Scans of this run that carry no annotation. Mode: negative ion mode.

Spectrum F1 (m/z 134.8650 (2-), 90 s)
MZ: 60.215 63.437 65.385 71.125 74.549 84.839 90.563 117.436 120.024 134.865
Intensity: 1 1 1 1 1 1 1 1 1 100

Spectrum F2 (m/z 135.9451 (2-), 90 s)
MZ: 80.965 89.140 105.961 109.942 135.945
Intensity: 67 6 21 80 100

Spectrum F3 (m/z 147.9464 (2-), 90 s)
MZ: 103.957 147.946
Intensity: 100 5

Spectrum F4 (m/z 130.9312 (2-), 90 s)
MZ: 54.071 73.583 83.223 87.045 91.633 97.451 102.372 109.915 110.931 130.931
Intensity: 3 3 3 5 4 3 3 4 4 100

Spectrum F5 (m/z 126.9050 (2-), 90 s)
MZ: 55.920 58.105 65.531 84.816 94.250 94.816 106.706 116.587 124.758 126.905
Intensity: 2 2 2 2 2 2 2 2 2 100

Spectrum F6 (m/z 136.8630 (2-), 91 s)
MZ: 54.617 68.283 69.938 79.957 80.297 112.939 115.717 130.580 136.863 141.170
Intensity: 2 3 2 7 3 3 2 3 100 3

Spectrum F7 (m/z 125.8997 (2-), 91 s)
MZ: 71.433 125.900
Intensity: 1 100

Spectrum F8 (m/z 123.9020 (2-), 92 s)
MZ: 123.902
Intensity: 100

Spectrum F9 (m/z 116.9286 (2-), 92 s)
MZ: 73.029 99.926 116.929
Intensity: 1 10 100

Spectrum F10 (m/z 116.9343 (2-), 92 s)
MZ: 73.029 99.926 116.934
Intensity: 1 12 100

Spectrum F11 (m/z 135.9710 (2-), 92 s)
MZ: 80.965 105.961 109.942 135.971
Intensity: 7 3 9 100

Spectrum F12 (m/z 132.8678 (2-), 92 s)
MZ: 59.830 67.288 71.080 73.618 79.707 94.172 126.732 129.611 132.868
Intensity: 1 1 1 1 1 1 1 1 100

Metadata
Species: Mus musculus
MS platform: Thermo Exactive Plus Orbitrap
Preparation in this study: BMDMs stimulated 9 h, harvested in cold saline; three-phase chloroform/methanol/water extraction, aqueous phase dried; HILIC amide column, Q Exactive Orbitrap, positive and negative mode, data-dependent MS2.
Material: bone marrow-derived macrophages
Treatment: LPS
Genotype: wild type
Time: 9 h
Method: HILIC, negative mode
Study: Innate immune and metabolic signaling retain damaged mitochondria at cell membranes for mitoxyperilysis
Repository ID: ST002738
